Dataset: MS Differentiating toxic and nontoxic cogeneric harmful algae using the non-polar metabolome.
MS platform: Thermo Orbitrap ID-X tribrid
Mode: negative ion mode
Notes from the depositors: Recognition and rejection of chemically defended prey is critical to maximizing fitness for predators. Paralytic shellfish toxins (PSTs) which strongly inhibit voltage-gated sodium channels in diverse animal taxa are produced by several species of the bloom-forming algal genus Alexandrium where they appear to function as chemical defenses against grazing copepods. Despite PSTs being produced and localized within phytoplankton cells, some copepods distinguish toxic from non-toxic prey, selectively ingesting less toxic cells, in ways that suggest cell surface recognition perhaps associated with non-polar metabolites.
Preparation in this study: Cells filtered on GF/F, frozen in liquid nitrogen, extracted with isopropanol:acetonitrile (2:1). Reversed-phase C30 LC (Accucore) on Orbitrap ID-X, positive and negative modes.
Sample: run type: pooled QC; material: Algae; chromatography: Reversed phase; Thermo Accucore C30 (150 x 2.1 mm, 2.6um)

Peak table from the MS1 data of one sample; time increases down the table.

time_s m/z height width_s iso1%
139 490.072 2.9e5 2 -
139 656.333 2.2e5 3 -
139 556.429 1.6e5 9 -
139 619.361 1.6e5 3 -
139 480.414 1.3e5 3 -
139 187.942 1.2e5 3 -
139 726.524 1.2e5 3 -
140 889.499 7.7e5 7 58
140 170.833 5.9e5 4 -
140 383.353 3.7e5 8 -
140 877.499 3.6e5 3 -
140 172.830 3.2e5 3 -
140 787.477 2.7e5 8 -
140 453.290 2.4e5 2 -
140 172.832 2.1e5 3 -
140 1665.958 2.0e5 27 -
140 751.443 1.9e5 14 -
140 927.494 1.9e5 3 -
140 1214.224 1.7e5 2 -
140 848.489 1.7e5 2 -
140 373.010 1.5e5 10 -
140 482.430 1.3e5 3 -
141 890.564 3.9e5 11 54
141 411.359 3.0e5 2 -
141 352.285 2.9e5 3 -
141 873.491 2.1e5 3 -
141 512.360 1.2e5 3 -
141 715.404 5.3e5 5 101
141 1465.970 2.9e5 56 -
141 848.553 2.3e5 12 -
141 539.306 1.8e5 3 -
141 948.585 1.6e5 5 -
141 749.521 1.2e5 6 -
142 895.544 4.8e5 7 -
142 1038.568 4.8e5 3 -
142 940.579 4.1e5 3 -
142 916.561 3.1e5 3 -
142 954.631 3.1e5 3 83
142 809.579 1.4e5 7 -
142 669.494 2.5e5 9 -
142 1002.617 2.3e5 4 -
142 489.372 2.2e5 2 -
142 601.424 1.8e5 3 -
143 159.975 5.4e5 8 -
143 327.290 3.6e5 4 -
143 497.349 3.4e5 6 -
143 723.505 2.8e5 8 -
143 861.420 2.8e5 7 -
143 531.383 1.7e5 6 -
143 349.241 6.6e5 3 -
143 653.500 6.3e5 6 34
143 637.505 5.1e5 6 -
143 611.452 5.0e5 14 50
143 687.393 4.9e5 3 -
143 443.302 4.5e5 3 -
143 173.436 4.1e5 6 -
143 555.426 4.0e5 15 -
143 563.431 3.3e5 5 -
143 554.414 3.1e5 4 -
143 765.552 3.0e5 7 -
143 430.196 2.9e5 4 -
143 441.395 2.6e5 7 -
143 156.981 2.5e5 6 -
143 821.485 2.5e5 8 -
143 853.543 2.5e5 3 -
143 735.542 2.5e5 10 -
143 696.514 2.4e5 8 -
143 779.568 2.2e5 16 -
143 753.459 2.1e5 13 -
143 427.201 2.1e5 3 -
143 837.548 2.0e5 6 -
143 524.360 1.9e5 10 -
144 595.457 8.0e5 7 45
144 455.302 7.7e5 2 -
144 869.473 7.4e5 5 50
144 939.536 7.3e5 3 51
144 581.478 7.3e5 13 37
144 579.463 6.9e5 6 -
144 637.468 6.8e5 4 48
144 513.417 6.4e5 6 43
144 639.484 6.0e5 13 46
144 665.500 6.0e5 6 43
144 826.446 5.9e5 4 -
144 625.468 5.7e5 8 52
144 511.438 5.7e5 6 41
144 521.422 5.7e5 5 -
144 607.458 5.5e5 5 -
144 681.495 5.4e5 5 38
144 623.452 5.3e5 21 35
144 651.484 5.0e5 8 45
144 849.501 4.7e5 7 50
144 679.515 4.6e5 7 59
144 593.442 4.5e5 4 47
144 625.505 4.4e5 7 -
144 805.488 4.4e5 3 -
144 597.473 4.3e5 8 47
144 951.494 4.3e5 3 -
144 463.380 4.3e5 4 -
144 697.526 4.0e5 5 -
144 421.275 4.0e5 3 -
144 809.506 3.7e5 4 -
144 635.489 3.7e5 6 -
144 765.446 3.6e5 2 -
144 753.552 3.6e5 5 -
144 725.521 3.6e5 4 -
144 863.436 3.3e5 7 -
144 525.453 3.2e5 4 -
144 609.509 3.2e5 14 -
144 577.447 3.1e5 5 -
144 509.362 3.1e5 3 -
144 737.557 3.1e5 6 -
144 711.505 3.0e5 7 -
144 737.521 3.0e5 5 -
144 495.443 2.9e5 2 -
144 498.389 2.8e5 4 -
144 325.184 2.8e5 4 -
144 721.526 2.8e5 6 59
144 549.417 2.7e5 6 -
144 751.537 2.7e5 6 -
144 643.338 2.7e5 2 -
144 779.462 2.6e5 8 -
144 697.490 2.6e5 22 -
144 847.486 2.6e5 7 -
144 795.563 2.6e5 4 -
144 401.291 2.4e5 6 -
144 465.336 2.4e5 4 -
144 649.468 2.3e5 9 -
144 591.463 2.3e5 12 -
144 470.357 2.2e5 4 -
144 781.584 2.2e5 8 -
144 635.453 2.1e5 20 -
144 826.533 2.0e5 7 -
144 905.494 2.0e5 3 -
144 641.500 2.0e5 13 -
144 669.437 1.9e5 2 -
144 599.452 1.9e5 25 -
144 725.557 1.9e5 6 -
144 781.547 1.8e5 9 -
144 507.407 8.0e5 5 27
144 441.359 8.0e5 5 28
144 876.584 7.6e5 4 37
144 921.525 7.5e5 4 40
144 439.343 7.4e5 4 -
144 353.306 7.1e5 3 -
144 787.427 7.0e5 3 -
144 467.411 6.2e5 6 -
144 881.450 5.9e5 3 -
144 297.244 5.6e5 4 -
144 757.420 5.5e5 3 60
144 481.300 5.2e5 3 -
144 569.442 5.1e5 8 48
144 784.428 4.8e5 3 69
144 397.369 4.6e5 4 -
144 585.364 4.4e5 4 -
144 621.473 4.4e5 9 45
144 457.333 4.2e5 3 -
144 723.542 4.1e5 6 -
144 883.510 3.9e5 3 -
144 709.526 3.9e5 6 -
144 609.437 3.8e5 4 -
144 454.362 3.8e5 4 -
144 618.377 3.3e5 2 -
144 627.484 3.1e5 6 -
144 599.395 3.0e5 3 -
144 424.351 3.0e5 12 -
144 739.536 3.0e5 5 -
144 493.427 2.9e5 6 -
144 742.430 2.8e5 3 -
144 255.233 2.6e5 3 -
144 843.427 2.6e5 10 -
144 524.405 2.6e5 4 -
144 781.429 2.6e5 6 -
144 655.479 2.5e5 9 -
144 649.505 2.5e5 6 -
144 613.468 2.4e5 7 -
144 529.368 2.3e5 6 -
144 856.580 2.1e5 4 -
144 767.568 1.9e5 12 -
144 583.494 1.9e5 7 -
144 721.453 1.8e5 14 -
144 473.293 1.8e5 5 -
145 623.489 7.7e5 12 36
145 1724.018 7.7e5 4 103
145 593.478 6.3e5 6 50
145 611.489 4.8e5 10 40
145 579.426 4.4e5 4 -
145 481.333 4.2e5 3 -
145 918.526 3.7e5 3 -
145 714.462 3.3e5 3 50
145 555.462 3.3e5 11 -
145 367.322 3.1e5 3 -
145 609.400 2.7e5 3 -
145 285.244 2.7e5 4 -
145 708.423 2.6e5 8 -
145 701.428 2.6e5 4 -
145 1053.520 2.5e5 8 -
145 663.484 2.4e5 13 -
145 499.365 2.4e5 4 -
145 817.487 2.4e5 3 -
145 397.296 2.4e5 3 -
145 652.524 2.2e5 3 -
145 590.369 7.7e5 2 -
145 685.435 7.4e5 4 47
145 541.449 4.6e5 7 48
145 812.515 4.3e5 2 -
145 681.531 4.3e5 17 -
145 695.510 4.0e5 8 -
145 883.591 3.8e5 4 45
145 540.436 3.6e5 8 -
145 399.311 3.2e5 3 -
145 683.510 3.2e5 5 -
145 645.437 2.7e5 3 -
145 707.510 2.6e5 6 -
145 707.546 2.3e5 8 -
145 639.520 2.1e5 14 -
145 711.542 2.0e5 13 -
145 769.547 2.0e5 3 -
145 665.355 2.0e5 4 -
145 580.466 1.9e5 7 -
145 533.422 1.8e5 4 -
145 864.439 1.7e5 6 -
145 1009.609 1.7e5 6 -
146 692.552 8.0e5 2 -
146 899.585 7.8e5 4 -
146 867.559 5.7e5 5 55
146 501.315 5.4e5 3 -
146 377.268 5.4e5 7 -
146 897.566 4.9e5 4 75
146 908.575 3.6e5 12 -
146 1018.547 3.3e5 3 -
146 671.372 2.8e5 3 -
146 903.551 2.5e5 2 -
146 626.508 2.3e5 11 -
146 468.415 2.2e5 4 -
146 545.363 2.0e5 4 -
146 471.333 1.9e5 6 -
146 944.541 1.5e5 3 -
147 444.333 6.2e5 6 -
147 455.211 3.1e5 3 -
147 891.567 2.3e5 4 -
147 811.488 7.9e5 3 47
147 746.470 7.0e5 3 53
147 892.580 3.2e5 14 -
147 438.267 2.8e5 9 -
147 621.377 2.3e5 4 -
147 545.399 2.0e5 3 -
147 653.427 1.8e5 6 -
147 842.563 1.5e5 3 -
148 1073.544 5.9e5 2 72
148 825.443 4.9e5 3 -
148 665.406 2.9e5 7 -
148 465.302 2.5e5 3 -
148 576.354 2.3e5 3 -
148 703.443 2.1e5 9 -
148 1265.983 1.9e5 10 -
148 862.569 1.6e5 3 -
148 1255.870 1.5e5 2 -
148 710.425 1.2e5 2 -
148 441.203 4.0e5 4 -
148 929.359 4.0e5 3 66
148 842.528 2.1e5 3 -
148 881.575 1.4e5 7 -
149 299.259 5.6e5 6 -
149 905.579 2.7e5 3 43
149 755.470 2.3e5 2 -
149 903.526 2.1e5 4 -
149 204.989 1.4e5 4 -
149 1063.929 1.3e5 5 -
149 841.580 7.1e5 5 56
149 808.477 6.6e5 3 40
149 842.422 5.7e5 4 -
149 830.543 2.5e5 4 -
149 899.517 2.2e5 6 -
150 485.349 2.4e5 4 -
150 930.574 2.1e5 3 65
150 953.046 1.9e5 4 -
150 657.375 7.1e5 4 28
150 1062.925 6.7e5 5 -
150 403.264 4.9e5 3 24
150 564.354 3.0e5 6 -
150 631.396 2.8e5 4 -
150 373.010 1.9e5 6 -
150 883.554 1.9e5 8 -
150 742.444 1.8e5 3 -
150 355.019 1.7e5 8 -
150 456.378 1.5e5 8 -
150 913.601 1.3e5 3 -
151 313.275 7.5e5 5 26
151 659.391 5.1e5 6 35
151 325.275 4.4e5 7 -
151 607.494 4.4e5 16 -
151 657.354 3.8e5 3 -
151 667.421 3.4e5 7 -
151 665.536 3.0e5 17 -
151 789.493 2.9e5 3 35
151 311.259 2.5e5 3 -
151 695.547 2.5e5 18 -
151 744.453 2.5e5 4 -
151 581.515 2.4e5 7 -
151 781.420 2.2e5 3 -
151 962.637 2.2e5 3 76
151 815.508 2.1e5 4 -
151 652.524 2.0e5 3 -
151 795.599 1.7e5 4 -
151 893.583 1.7e5 7 -
151 677.536 1.6e5 18 -
151 900.520 1.5e5 7 -
151 611.525 1.4e5 10 -
151 881.636 1.4e5 6 -
151 731.413 1.2e5 2 -
151 623.414 1.2e5 5 -
152 517.310 7.9e5 3 33
152 527.339 7.5e5 4 39
152 537.323 4.2e5 3 -
152 807.493 4.0e5 3 -
152 912.561 2.9e5 5 -
152 819.490 2.6e5 5 49
152 555.329 2.3e5 2 -
152 513.381 2.1e5 6 -
152 518.327 2.1e5 2 -
152 409.369 1.9e5 4 -
152 653.381 1.8e5 3 -
152 581.329 1.6e5 2 -
152 682.461 1.3e5 8 -
152 772.477 1.2e5 3 -
152 808.500 7.9e5 3 57
152 488.266 6.4e5 3 25
152 727.418 6.4e5 6 32
152 951.553 4.6e5 3 33
152 772.454 3.9e5 3 46
152 772.501 3.4e5 3 42
152 523.474 3.4e5 7 -
152 735.451 3.2e5 4 52
152 671.391 2.4e5 4 -
152 962.585 1.5e5 3 -
152 291.008 1.4e5 4 -
152 654.502 1.4e5 13 -
152 841.532 1.3e5 3 -
152 423.007 1.3e5 10 -
152 699.386 1.3e5 3 -
152 455.014 1.2e5 10 -
153 839.564 7.3e5 4 51
153 491.411 4.3e5 7 33
153 805.478 3.7e5 3 35
153 1075.559 3.1e5 3 97
153 641.380 2.6e5 9 -
153 1137.586 2.4e5 4 59
153 1029.569 2.4e5 4 67
153 641.315 2.3e5 4 -
153 877.588 1.9e5 8 51
153 761.466 1.5e5 3 -
153 679.442 1.4e5 7 -
153 499.365 6.5e5 4 32
153 479.411 6.4e5 9 44
153 855.595 3.5e5 4 56
153 655.442 3.3e5 3 35
153 684.451 1.7e5 3 -
153 874.569 1.6e5 6 71
153 865.543 1.6e5 11 -
153 668.425 1.5e5 6 -
153 684.505 1.5e5 4 -
153 729.458 1.4e5 4 -
154 650.463 4.6e5 3 49
154 521.459 3.5e5 8 39
154 961.518 2.9e5 4 57
154 742.466 2.1e5 4 55
154 479.375 1.7e5 8 -
154 327.254 1.6e5 3 -
154 609.400 1.5e5 4 -
154 837.549 1.3e5 2 -
154 949.517 3.2e5 4 62
154 606.440 2.9e5 4 39
154 299.099 2.7e5 12 -
154 529.366 1.9e5 3 -
154 707.473 1.3e5 9 -
155 549.454 3.6e5 10 45
155 438.367 2.3e5 7 -
155 693.437 1.7e5 4 -
155 524.478 1.6e5 8 -
155 593.515 1.5e5 7 -
155 525.381 1.4e5 8 -
155 629.381 1.4e5 6 -
155 613.385 1.3e5 4 -
155 773.440 1.2e5 10 -
155 677.500 1.2e5 4 -
155 681.458 3.3e5 9 -
155 1856.030 2.9e5 3 130
155 1087.495 2.5e5 3 62
155 721.562 2.3e5 11 -
155 1686.945 2.3e5 2 -
155 870.578 1.9e5 3 -
155 563.467 1.9e5 9 -
155 669.437 1.9e5 4 -
155 1033.575 1.8e5 6 50
155 828.548 1.8e5 7 -
155 508.446 1.5e5 3 -
155 882.559 1.4e5 3 -
155 895.552 1.2e5 3 -
155 705.567 1.2e5 3 -
156 811.521 5.0e5 4 50
